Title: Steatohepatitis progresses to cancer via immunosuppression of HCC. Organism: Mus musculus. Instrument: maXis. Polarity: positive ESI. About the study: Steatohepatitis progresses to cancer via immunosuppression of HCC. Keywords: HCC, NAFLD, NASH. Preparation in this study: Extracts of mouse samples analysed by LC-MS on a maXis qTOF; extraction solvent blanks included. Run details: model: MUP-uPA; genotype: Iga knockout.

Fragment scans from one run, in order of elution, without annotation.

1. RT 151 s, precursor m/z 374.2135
[86.0934, 1000]; [132.0997, 405]; [215.1385, 383]; [203.1363, 361]; [374.2094, 329]; [147.1130, 262]; [365.7002, 239]; [129.1003, 214]; [200.1406, 213]; [197.1275, 210]; [196.1431, 209]; [120.0788, 206]; [365.2030, 205]; [372.2339, 191]; [243.1324, 177]; [201.1237, 176]; [355.2332, 172]; [214.1539, 155]; [171.1121, 154]; [356.2167, 123]; [217.1186, 122]; [284.1980, 116]; [159.0930, 105]; [143.1147, 103]; [358.1959, 102]; [84.0781, 91]; [116.0683, 90]; [224.1429, 88]

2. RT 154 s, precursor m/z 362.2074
[362.2083, 1000]; [247.1434, 558]; [120.0790, 419]; [263.1385, 310]; [116.0692, 192]; [360.1923, 113]; [230.1163, 89]; [86.0934, 64]; [248.1487, 58]; [201.1370, 55]; [264.1406, 51]; [345.1815, 51]; [229.1541, 46]; [121.0812, 41]; [245.1301, 39]; [100.0734, 36]; [129.0995, 31]; [217.1375, 30]; [202.1246, 27]; [265.1524, 26]; [199.1793, 20]; [169.1322, 19]; [84.0781, 16]; [114.0532, 16]; [130.0853, 16]; [136.0738, 15]; [175.1200, 15]; [219.1472, 15]

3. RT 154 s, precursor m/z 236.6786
[129.1005, 1000]; [84.0778, 869]; [86.0930, 437]; [175.1102, 216]; [190.1227, 216]; [224.1691, 202]; [101.1059, 193]; [177.0550, 174]; [110.0733, 155]; [117.0663, 155]; [224.1379, 146]; [235.1507, 146]; [172.0294, 141]; [125.1348, 136]; [154.0529, 136]; [205.1499, 136]; [170.0601, 131]; [214.1779, 131]; [216.0525, 122]; [229.1750, 117]; [101.0223, 113]; [186.1060, 113]

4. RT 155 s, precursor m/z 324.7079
[86.0939, 1000]; [199.1797, 835]; [120.0787, 440]; [324.7074, 394]; [204.1332, 355]; [227.1747, 336]; [275.1710, 272]; [129.1011, 220]; [147.1121, 182]; [130.0849, 152]; [191.1163, 91]; [84.0781, 83]; [200.1826, 79]; [233.1658, 70]; [228.1783, 69]; [186.1224, 65]; [87.0973, 59]; [219.1128, 57]; [121.0824, 43]; [205.1375, 40]; [276.1747, 32]; [268.1643, 28]; [261.1602, 27]; [276.1381, 26]; [322.6831, 21]

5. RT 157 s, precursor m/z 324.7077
[86.0939, 1000]; [199.1798, 544]; [120.0786, 435]; [204.1346, 322]; [324.7046, 266]; [227.1745, 261]; [275.1709, 245]; [129.0997, 235]; [147.1116, 188]; [130.0848, 125]; [200.1872, 121]; [84.0784, 102]; [233.1645, 87]; [87.0963, 84]; [192.0643, 70]; [186.1208, 67]; [132.1003, 51]; [187.1055, 51]; [323.1615, 48]; [219.1106, 48]; [228.1760, 48]; [175.1162, 44]; [270.1642, 41]; [191.1163, 38]; [205.1393, 37]; [136.0735, 35]; [121.0804, 34]; [170.0572, 34]

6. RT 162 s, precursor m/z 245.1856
[245.1865, 1000]; [146.1145, 756]; [152.0698, 309]; [86.0934, 243]; [147.1202, 181]; [129.0998, 161]; [171.1458, 128]; [217.0870, 128]; [237.1487, 128]; [198.1091, 125]; [197.0460, 122]; [180.0933, 118]; [226.1137, 115]; [237.8275, 115]; [192.1140, 112]; [218.0996, 112]; [80.0478, 99]; [219.1413, 99]; [220.0684, 92]; [217.1384, 89]; [155.0983, 86]; [175.1246, 86]; [199.0255, 86]; [200.0647, 86]; [104.0484, 82]; [132.0969, 82]; [182.1233, 82]; [218.0486, 82]

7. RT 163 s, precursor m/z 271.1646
[140.0683, 1000]; [86.0934, 785]; [112.0739, 738]; [120.0810, 660]; [116.0674, 559]; [271.1659, 543]; [225.1575, 344]; [141.0725, 234]; [84.0764, 227]; [110.0674, 203]; [250.1156, 195]; [129.1044, 191]; [85.0845, 156]; [257.1173, 141]; [265.9424, 133]; [154.0902, 129]; [195.0904, 129]; [87.0960, 125]; [253.0833, 125]; [147.0973, 121]; [240.1255, 117]; [169.0981, 113]; [258.1790, 113]; [261.1292, 113]; [191.1038, 109]; [251.8235, 109]; [128.1291, 105]; [139.1237, 105]

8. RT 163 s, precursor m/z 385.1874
[385.1851, 1000]; [123.0529, 390]; [263.1368, 375]; [86.0940, 295]; [155.0822, 249]; [383.1927, 211]; [120.0788, 158]; [268.1626, 155]; [129.0995, 132]; [136.0743, 130]; [382.8776, 112]; [110.0671, 111]; [151.9825, 107]; [116.0676, 102]; [84.0797, 97]; [171.1099, 97]; [127.0867, 83]; [169.1338, 79]; [383.2603, 77]; [147.1126, 74]; [143.1161, 72]; [231.1711, 71]; [366.1850, 70]; [214.1201, 69]; [337.1494, 68]; [187.1255, 66]; [118.0842, 64]; [139.0488, 64]

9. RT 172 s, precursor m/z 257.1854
[144.1002, 1000]; [257.1869, 916]; [86.0929, 258]; [212.1222, 161]; [145.1041, 158]; [120.0782, 134]; [177.0136, 131]; [126.0558, 128]; [118.0903, 121]; [110.0689, 114]; [194.1142, 111]; [206.1212, 111]; [199.1808, 107]; [98.0565, 101]; [102.0515, 101]; [136.9609, 101]; [155.9720, 101]; [163.0791, 101]; [181.1314, 101]; [121.0827, 97]; [81.0426, 94]; [140.1048, 94]; [130.0869, 87]; [189.0234, 87]; [211.1487, 87]; [213.0673, 87]; [84.0758, 84]; [101.1068, 81]

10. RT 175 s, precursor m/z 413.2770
[413.2764, 1000]; [300.1896, 312]; [86.0935, 308]; [169.0972, 222]; [213.1219, 147]; [120.0791, 114]; [157.1315, 113]; [141.1000, 112]; [183.1506, 111]; [136.0729, 109]; [211.1450, 107]; [84.0790, 96]; [282.1828, 80]; [298.2122, 78]; [110.0695, 74]; [143.1181, 74]; [411.2295, 72]; [203.1390, 71]; [231.1691, 70]; [411.1859, 68]; [229.1562, 65]; [185.1657, 64]; [116.0694, 63]; [129.0997, 63]; [183.1137, 63]; [189.1186, 59]; [155.0814, 54]; [130.0870, 51]

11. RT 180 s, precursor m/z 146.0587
[146.0586, 1000]; [118.0636, 584]; [117.0547, 41]; [119.0670, 18]; [131.0357, 12]

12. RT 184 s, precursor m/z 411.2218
[120.0788, 1000]; [86.0945, 810]; [411.2201, 550]; [261.1573, 398]; [233.1626, 308]; [129.1002, 291]; [409.2198, 265]; [187.1095, 245]; [136.0742, 233]; [121.0830, 228]; [159.0886, 193]; [84.0789, 176]; [171.1115, 158]; [155.0803, 143]; [137.0783, 125]; [277.1196, 122]; [116.0672, 114]; [375.2014, 114]; [132.0770, 111]; [300.1748, 109]; [402.2209, 107]; [288.2043, 106]; [403.2202, 102]; [130.0656, 99]; [244.1240, 98]; [198.1256, 95]; [141.1034, 91]; [408.7375, 91]

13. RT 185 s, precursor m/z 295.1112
[295.1120, 1000]; [182.1172, 623]; [102.0348, 323]; [154.1207, 322]; [120.0782, 306]; [166.0864, 221]; [206.0621, 123]; [86.0952, 113]; [85.0073, 112]; [121.0829, 86]; [146.0989, 66]; [199.1821, 65]; [202.1100, 59]; [183.1436, 58]; [192.1027, 53]; [178.0645, 47]; [235.1185, 46]; [213.0915, 44]; [293.1768, 42]; [167.0863, 40]; [237.1398, 39]; [290.7869, 39]; [193.1012, 36]; [209.0070, 36]; [249.1053, 36]; [254.1363, 36]; [137.0426, 35]; [173.0755, 34]

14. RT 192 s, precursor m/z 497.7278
[411.7029, 1000]; [412.2044, 474]; [173.0542, 285]; [497.7293, 217]; [412.7050, 199]; [120.0780, 179]; [86.0930, 165]; [159.0903, 134]; [147.1118, 124]; [129.1009, 120]; [127.0475, 117]; [145.0592, 116]; [494.9426, 111]; [495.2699, 95]; [212.1047, 93]; [136.0741, 88]; [326.2106, 72]; [104.0497, 69]; [201.1234, 57]; [229.1556, 53]; [383.2641, 52]; [187.1417, 46]; [398.1815, 45]; [215.1357, 45]; [273.1321, 44]; [185.1593, 42]; [143.1175, 42]; [213.1560, 41]

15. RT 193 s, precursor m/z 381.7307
[86.0941, 1000]; [180.0997, 635]; [120.0793, 470]; [303.1721, 468]; [185.1642, 457]; [381.7295, 453]; [213.1589, 349]; [322.1886, 325]; [136.0743, 279]; [175.1186, 262]; [323.1858, 156]; [158.0932, 152]; [379.2103, 142]; [380.2040, 142]; [159.0890, 137]; [110.0671, 130]; [143.1165, 124]; [219.1167, 109]; [379.8677, 108]; [132.1012, 104]; [288.2047, 97]; [124.0772, 91]; [305.1639, 91]; [379.7105, 87]; [84.0416, 82]; [116.0680, 82]; [130.0927, 80]; [317.1649, 80]

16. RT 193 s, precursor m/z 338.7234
[338.7240, 1000]; [86.0937, 934]; [120.0774, 663]; [337.1754, 407]; [293.0962, 401]; [143.1176, 278]; [178.0810, 268]; [229.1559, 268]; [147.1143, 208]; [247.0921, 192]; [172.1129, 155]; [207.0657, 148]; [293.1235, 148]; [322.1942, 132]; [116.0673, 129]; [147.0213, 129]; [210.1408, 129]; [245.0617, 129]; [129.0782, 126]; [205.1602, 123]; [132.1048, 120]; [129.1026, 117]; [137.0827, 117]; [313.8540, 117]; [326.8177, 117]; [170.0595, 114]; [242.1879, 114]; [233.9579, 110]

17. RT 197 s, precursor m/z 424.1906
[303.1702, 1000]; [180.1012, 771]; [120.0789, 218]; [124.0726, 199]; [86.0938, 183]; [304.1722, 169]; [424.1873, 107]; [136.0736, 91]; [181.1033, 86]; [84.0778, 71]; [185.1272, 67]; [201.1223, 65]; [272.1562, 65]; [168.1363, 61]; [422.1723, 60]; [271.1651, 59]; [421.2506, 53]; [422.2867, 52]; [418.2270, 50]; [310.1790, 50]; [196.1301, 49]; [158.0924, 48]; [413.8607, 48]; [215.1363, 47]; [189.1183, 46]; [366.2192, 46]; [381.2139, 46]; [175.1152, 45]

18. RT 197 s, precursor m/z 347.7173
[86.0939, 1000]; [251.1539, 458]; [132.1009, 358]; [110.0685, 347]; [223.1529, 319]; [120.0791, 300]; [203.1397, 241]; [178.1324, 220]; [282.1686, 178]; [274.1649, 142]; [84.0797, 135]; [344.1649, 125]; [147.1139, 107]; [159.0838, 93]; [211.1461, 90]; [201.1253, 86]; [93.0423, 82]; [247.1576, 78]; [176.1138, 74]; [206.1248, 66]; [175.0867, 64]; [277.1685, 64]; [159.1111, 62]; [170.0638, 60]; [233.1354, 60]; [340.7171, 57]; [302.1233, 52]; [138.0641, 48]

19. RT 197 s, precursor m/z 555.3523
[555.3499, 1000]; [215.1389, 603]; [86.0937, 593]; [120.0780, 374]; [136.0730, 230]; [201.1226, 225]; [553.2990, 219]; [129.0996, 194]; [552.8047, 173]; [552.2964, 152]; [516.3066, 140]; [180.0986, 136]; [159.0946, 135]; [541.3129, 133]; [229.1386, 131]; [535.2386, 127]; [213.1208, 126]; [360.1910, 122]; [216.1424, 121]; [199.1075, 120]; [442.2111, 120]; [228.1340, 114]; [531.3181, 106]; [110.0708, 105]; [553.3752, 104]; [230.1462, 101]; [219.1471, 100]; [540.3195, 100]

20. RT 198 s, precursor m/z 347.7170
[86.0940, 1000]; [132.0994, 501]; [251.1509, 247]; [223.1548, 233]; [203.1425, 162]; [110.0698, 138]; [302.1608, 123]; [120.0795, 122]; [178.1350, 92]; [133.1052, 73]; [282.1714, 68]; [344.1755, 65]; [207.1107, 63]; [233.1443, 59]; [234.1301, 56]; [201.1232, 53]; [206.1298, 51]; [173.1298, 50]; [209.1354, 48]; [292.2072, 48]; [130.0839, 48]; [217.0588, 47]; [121.0986, 46]; [171.1170, 44]; [81.0422, 42]; [199.1712, 42]; [224.1506, 42]; [283.1744, 42]

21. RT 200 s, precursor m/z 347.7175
[86.0938, 1000]; [132.0996, 819]; [251.1502, 543]; [223.1536, 316]; [282.1668, 298]; [110.0694, 238]; [203.1369, 222]; [178.1354, 130]; [344.1732, 112]; [233.1497, 104]; [247.1536, 82]; [120.0780, 81]; [133.0990, 67]; [224.1550, 59]; [131.1189, 56]; [129.0990, 55]; [111.0738, 53]; [242.1469, 43]; [345.1896, 43]; [302.1631, 42]; [328.1640, 42]; [116.0690, 41]; [181.1318, 39]; [179.1380, 39]; [176.1126, 36]; [185.1671, 36]; [269.1450, 35]; [173.1269, 34]

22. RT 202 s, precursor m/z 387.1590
[180.1011, 1000]; [305.1876, 333]; [120.0805, 150]; [181.1029, 132]; [86.0951, 81]; [385.1738, 68]; [385.2264, 64]; [245.1251, 56]; [134.0952, 54]; [116.0712, 48]; [121.0863, 38]; [87.0530, 37]; [315.1987, 36]; [306.1914, 35]; [88.0359, 34]; [138.0853, 34]; [190.1052, 32]; [354.6604, 31]; [84.0796, 31]; [230.1525, 31]; [159.0945, 29]; [127.0922, 28]; [147.1124, 28]; [273.1357, 28]; [114.0551, 27]; [129.1008, 27]; [235.0926, 27]; [349.7181, 27]

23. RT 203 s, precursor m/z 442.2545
[327.1919, 1000]; [228.1226, 738]; [116.0692, 544]; [215.1365, 536]; [200.1283, 454]; [86.0934, 451]; [211.1449, 296]; [440.2950, 264]; [120.0789, 192]; [442.2521, 168]; [439.2884, 155]; [328.1942, 153]; [183.1468, 146]; [325.2348, 138]; [324.2255, 137]; [129.1019, 119]; [440.2509, 118]; [229.1250, 104]; [229.1529, 88]; [439.7432, 87]; [431.2533, 69]; [184.1493, 68]; [159.0877, 67]; [136.0741, 63]; [201.1330, 63]; [153.1026, 57]; [212.1448, 54]; [436.2457, 54]

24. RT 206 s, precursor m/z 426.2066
[180.1012, 1000]; [305.1848, 428]; [120.0782, 172]; [181.1046, 102]; [424.1871, 100]; [86.0939, 86]; [207.1122, 72]; [173.1281, 59]; [126.0906, 48]; [129.0998, 44]; [121.0849, 39]; [235.1092, 38]; [426.2063, 37]; [136.0737, 34]; [306.1898, 32]; [201.1247, 32]; [215.1411, 28]; [243.1338, 27]; [138.0886, 23]

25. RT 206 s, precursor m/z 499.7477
[201.1225, 1000]; [229.1194, 485]; [136.0749, 386]; [490.7439, 316]; [499.7487, 313]; [86.0941, 219]; [278.1542, 216]; [217.0827, 191]; [129.1005, 164]; [229.1530, 151]; [156.1019, 145]; [120.0784, 139]; [147.1147, 133]; [380.1430, 117]; [491.2453, 111]; [215.1350, 97]; [330.1671, 89]; [110.0694, 86]; [230.1213, 86]; [159.0899, 73]; [202.1240, 71]; [466.2535, 71]; [496.8053, 66]; [391.2340, 64]; [88.0361, 63]; [166.0837, 62]; [251.1045, 60]; [249.1524, 55]

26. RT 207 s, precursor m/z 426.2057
[180.1007, 1000]; [305.1858, 752]; [181.1048, 128]; [120.0791, 90]; [207.1106, 84]; [306.1894, 83]; [86.0929, 79]; [424.1846, 76]; [426.1997, 42]; [389.2698, 39]; [126.0902, 37]; [129.0998, 28]; [424.2567, 21]

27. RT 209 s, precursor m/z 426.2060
[180.1008, 1000]; [305.1834, 431]; [86.0931, 256]; [120.0782, 200]; [353.2512, 182]; [371.2572, 168]; [207.1122, 137]; [306.1893, 122]; [389.2646, 116]; [354.2488, 105]; [143.0827, 88]; [424.2238, 84]; [300.1385, 83]; [424.1408, 78]; [253.1951, 73]; [84.0772, 71]; [130.0884, 71]; [126.0921, 70]; [181.1053, 70]; [211.1415, 65]; [424.1904, 63]; [243.1327, 62]; [226.1562, 61]; [121.0826, 60]; [233.1620, 58]; [255.1438, 57]; [129.1007, 55]; [212.1528, 54]

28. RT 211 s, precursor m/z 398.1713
[227.1171, 1000]; [398.1717, 653]; [255.1126, 484]; [213.1240, 296]; [283.1075, 252]; [228.1202, 161]; [256.1144, 103]; [209.1058, 100]; [214.1270, 57]; [284.1064, 37]; [158.0604, 37]; [130.0628, 34]; [120.0763, 31]; [348.1945, 29]; [86.0944, 27]; [396.2292, 27]; [136.0742, 26]; [104.0489, 25]; [312.2071, 22]

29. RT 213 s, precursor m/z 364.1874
[336.1908, 1000]; [364.1878, 975]; [239.1416, 259]; [337.1926, 246]; [221.1299, 213]; [110.0612, 160]; [292.1991, 156]; [207.1125, 145]; [116.0694, 123]; [212.1276, 88]; [193.1304, 85]; [211.0720, 85]; [183.0762, 80]; [86.0933, 72]; [153.1392, 72]; [179.1142, 66]; [223.1438, 64]; [320.1982, 55]; [251.1347, 55]; [249.1207, 54]; [311.2212, 54]; [358.1287, 51]; [120.0803, 46]; [137.0678, 45]; [309.1226, 43]; [129.1003, 40]; [143.1139, 40]; [159.0900, 40]

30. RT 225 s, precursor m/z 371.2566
[215.1366, 1000]; [371.2602, 883]; [353.2489, 589]; [369.2253, 495]; [144.0790, 309]; [120.0772, 251]; [354.2454, 241]; [257.1891, 231]; [143.0856, 218]; [195.1417, 199]; [237.1478, 189]; [84.0775, 186]; [259.1713, 182]; [270.1962, 182]; [169.0970, 173]; [86.0942, 169]; [160.1341, 163]; [229.1604, 160]; [357.2440, 160]; [211.1437, 153]; [171.1181, 140]; [112.1087, 137]; [228.1510, 137]; [253.1610, 137]; [211.0863, 134]; [333.2058, 134]; [156.1007, 130]; [197.1358, 130]

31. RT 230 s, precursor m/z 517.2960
[517.2996, 1000]; [120.0792, 838]; [86.0937, 440]; [159.0918, 404]; [515.3479, 332]; [129.0999, 302]; [233.1638, 240]; [515.2963, 177]; [387.2223, 142]; [132.0988, 139]; [160.0948, 139]; [437.7502, 135]; [243.1431, 133]; [209.0941, 129]; [221.1338, 120]; [136.0765, 115]; [243.1727, 114]; [323.1388, 114]; [261.1609, 109]; [514.5414, 101]; [215.0876, 97]; [451.7377, 95]; [201.1003, 93]; [301.1223, 93]; [337.2518, 91]; [234.1672, 88]; [199.1026, 86]; [230.0856, 85]

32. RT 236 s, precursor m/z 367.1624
[367.1651, 1000]; [270.1092, 433]; [311.2028, 56]; [252.1003, 45]; [365.1377, 43]; [365.1839, 36]; [86.0931, 35]; [131.0859, 32]; [300.1135, 30]; [197.1278, 28]; [330.1781, 28]; [167.0822, 27]; [202.1059, 26]; [271.1163, 26]; [256.2408, 26]; [202.8217, 24]; [243.1027, 24]; [145.0534, 24]; [110.0698, 23]; [250.0196, 23]; [105.0699, 22]; [337.8211, 22]; [175.1412, 22]; [348.1551, 22]; [118.8435, 21]; [178.1095, 21]; [193.1194, 20]; [210.1294, 20]

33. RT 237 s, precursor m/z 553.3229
[120.0783, 1000]; [425.7467, 967]; [256.1645, 858]; [426.2479, 710]; [550.2877, 496]; [553.3267, 479]; [215.1395, 440]; [207.1099, 437]; [211.1432, 432]; [129.0998, 415]; [245.1286, 373]; [475.2779, 362]; [426.7477, 309]; [475.7885, 301]; [550.7717, 301]; [536.2352, 265]; [551.3001, 253]; [227.1759, 251]; [199.1793, 245]; [318.1767, 240]; [217.1324, 223]; [229.1602, 192]; [158.0938, 189]; [394.7174, 189]; [493.2663, 187]; [340.2170, 184]; [86.0951, 176]; [159.0760, 176]

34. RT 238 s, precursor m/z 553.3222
[120.0796, 1000]; [425.7432, 620]; [229.1528, 480]; [426.2437, 357]; [551.3414, 355]; [183.1525, 324]; [475.7853, 299]; [215.1390, 296]; [550.3239, 277]; [145.0997, 265]; [211.1422, 265]; [159.0907, 243]; [227.1752, 240]; [358.2107, 229]; [157.0951, 221]; [217.1307, 209]; [276.1344, 204]; [118.0813, 196]; [475.2905, 193]; [86.0944, 190]; [551.1426, 187]; [318.1750, 184]; [514.3071, 184]; [256.1634, 182]; [288.2053, 173]; [199.1788, 170]; [487.2283, 170]; [394.2080, 165]

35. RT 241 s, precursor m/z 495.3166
[213.1223, 1000]; [214.1251, 109]; [312.1960, 106]; [120.0789, 94]; [184.0714, 87]; [86.0942, 74]; [493.2499, 66]; [184.1331, 56]; [159.0924, 55]; [390.2291, 55]; [156.1369, 54]; [495.3094, 53]; [369.1848, 52]; [493.7604, 46]; [272.1747, 42]; [462.2721, 39]; [87.0979, 37]; [104.0508, 35]; [492.2830, 34]; [130.0875, 34]; [493.1861, 32]; [287.1336, 28]; [302.0970, 28]; [321.1522, 28]; [442.3135, 28]; [110.0612, 27]; [153.9111, 27]; [201.1205, 27]

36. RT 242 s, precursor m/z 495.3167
[213.1237, 1000]; [214.1259, 140]; [312.1898, 131]; [495.3188, 91]; [184.0743, 87]; [283.2022, 66]; [86.0952, 66]; [120.0788, 63]; [184.1305, 61]; [116.0679, 57]; [159.0905, 48]; [480.2811, 42]; [157.0997, 38]; [171.1088, 37]; [478.2854, 35]; [235.1142, 31]; [313.1981, 29]; [130.0642, 29]; [493.2547, 29]; [156.1342, 28]; [126.0207, 26]; [489.2693, 26]; [390.2181, 25]; [475.2466, 25]; [129.0982, 24]; [197.1239, 24]; [201.1231, 24]; [489.5153, 24]

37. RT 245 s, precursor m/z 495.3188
[213.1226, 1000]; [312.1931, 129]; [120.0787, 101]; [495.3215, 95]; [184.1303, 77]; [214.1270, 69]; [197.1253, 67]; [492.2646, 67]; [283.1978, 55]; [185.1659, 54]; [132.1043, 54]; [232.1425, 51]; [492.7706, 51]; [269.1983, 50]; [493.7621, 50]; [116.0667, 49]; [110.0691, 46]; [493.2433, 45]; [86.0945, 44]; [342.1011, 43]; [493.7982, 43]; [474.2669, 40]; [488.9937, 39]; [263.1341, 38]; [160.1324, 37]; [307.1622, 36]; [433.1633, 36]; [473.2919, 36]

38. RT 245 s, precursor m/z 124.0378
[124.0372, 1000]; [99.9443, 73]; [106.0259, 68]

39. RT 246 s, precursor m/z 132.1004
[132.1001, 1000]; [86.0915, 766]; [87.0987, 107]; [103.0167, 52]; [113.9616, 46]

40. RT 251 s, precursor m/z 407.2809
[371.2567, 1000]; [388.2852, 777]; [353.2464, 766]; [389.2715, 512]; [370.2708, 462]; [86.0947, 450]; [143.0856, 423]; [185.1305, 358]; [351.2360, 323]; [173.1336, 312]; [354.2492, 289]; [369.2463, 285]; [119.0803, 281]; [145.0992, 281]; [390.1989, 258]; [372.2553, 254]; [360.2938, 231]; [387.2513, 208]; [405.2615, 208]; [134.1023, 204]; [207.1131, 192]; [227.1479, 192]; [245.0934, 189]; [361.2161, 189]; [319.1571, 185]; [341.2448, 185]; [189.1219, 181]; [258.1418, 181]

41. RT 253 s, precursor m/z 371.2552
[371.2559, 1000]; [353.2534, 490]; [213.1611, 350]; [369.2267, 323]; [160.1376, 307]; [211.1431, 288]; [354.2566, 280]; [333.2028, 272]; [146.1155, 241]; [279.0950, 230]; [333.1755, 210]; [149.0947, 206]; [169.0940, 206]; [311.2004, 202]; [257.1878, 187]; [355.2803, 179]; [261.1598, 171]; [338.2152, 167]; [173.1362, 163]; [130.0772, 156]; [363.2284, 156]; [259.1936, 152]; [171.1167, 148]; [145.1055, 144]; [243.1597, 140]; [199.1528, 136]; [137.1007, 132]; [147.1170, 132]

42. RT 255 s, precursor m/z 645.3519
[547.3860, 1000]; [565.3948, 584]; [548.3860, 288]; [645.3549, 202]; [566.3958, 197]; [567.4044, 64]; [175.1194, 40]; [529.3755, 39]; [86.0936, 33]; [158.0929, 33]; [643.3788, 33]; [136.0738, 31]; [642.3659, 31]; [120.0784, 30]; [215.1350, 29]; [549.3958, 27]; [227.1735, 25]; [147.1142, 25]; [229.1201, 23]; [201.0986, 20]

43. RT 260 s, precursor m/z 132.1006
[132.1009, 1000]; [86.0938, 962]; [113.9640, 76]; [87.0981, 61]; [82.9742, 57]; [114.9846, 54]; [95.1041, 33]

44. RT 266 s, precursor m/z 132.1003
[132.1005, 1000]; [86.0938, 507]; [113.9633, 101]; [87.0930, 71]; [118.9804, 64]; [78.0081, 34]

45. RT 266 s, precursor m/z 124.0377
[124.0375, 1000]; [99.9433, 50]; [113.9641, 46]; [106.0221, 28]

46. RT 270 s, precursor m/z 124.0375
[124.0364, 1000]; [78.0307, 58]

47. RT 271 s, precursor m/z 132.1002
[132.1000, 1000]; [86.0931, 957]; [87.1004, 142]; [96.1158, 20]

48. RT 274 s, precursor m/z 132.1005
[132.0999, 1000]; [86.0933, 714]; [113.9646, 113]; [87.0961, 35]

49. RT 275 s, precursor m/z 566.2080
[543.1915, 1000]; [445.2255, 469]; [545.2069, 456]; [427.2118, 402]; [527.2045, 278]; [411.2193, 245]; [544.1976, 230]; [429.2304, 218]; [525.1789, 159]; [409.2048, 153]; [528.2007, 129]; [546.2141, 129]; [446.2293, 112]; [447.2398, 108]; [509.1890, 94]; [526.1835, 93]; [393.2077, 88]; [428.2176, 88]; [371.2529, 74]; [465.2616, 72]; [463.2387, 67]; [412.2196, 57]; [355.2645, 54]; [433.2458, 49]; [563.4646, 44]; [394.2162, 40]; [407.1846, 39]; [410.2028, 36]

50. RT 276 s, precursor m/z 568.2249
[545.2082, 1000]; [527.1978, 504]; [411.2198, 437]; [429.2307, 363]; [393.2104, 326]; [447.2414, 296]; [543.1925, 193]; [546.2094, 189]; [509.1867, 176]; [528.2016, 156]; [412.2208, 124]; [430.2310, 106]; [409.2056, 85]; [547.2064, 85]; [394.2100, 84]; [544.1974, 82]; [529.2041, 66]; [448.2456, 64]; [445.2278, 63]; [427.2205, 52]; [413.2288, 52]; [491.1749, 50]; [465.2450, 38]; [466.2567, 35]; [525.1823, 34]; [375.1950, 34]; [463.2381, 33]; [299.1287, 33]

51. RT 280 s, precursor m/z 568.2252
[545.2071, 1000]; [527.1987, 693]; [411.2218, 447]; [447.2408, 335]; [429.2313, 308]; [393.2102, 287]; [546.2121, 272]; [528.2001, 177]; [430.2369, 152]; [412.2260, 145]; [509.1938, 121]; [491.1835, 66]; [465.2479, 66]; [448.2424, 62]; [510.1953, 54]; [394.2177, 43]; [393.1684, 36]; [466.2570, 33]; [391.2017, 32]; [373.2711, 29]; [547.2083, 28]; [355.2646, 27]; [285.1139, 27]; [529.2074, 23]; [287.1387, 23]; [409.2037, 21]
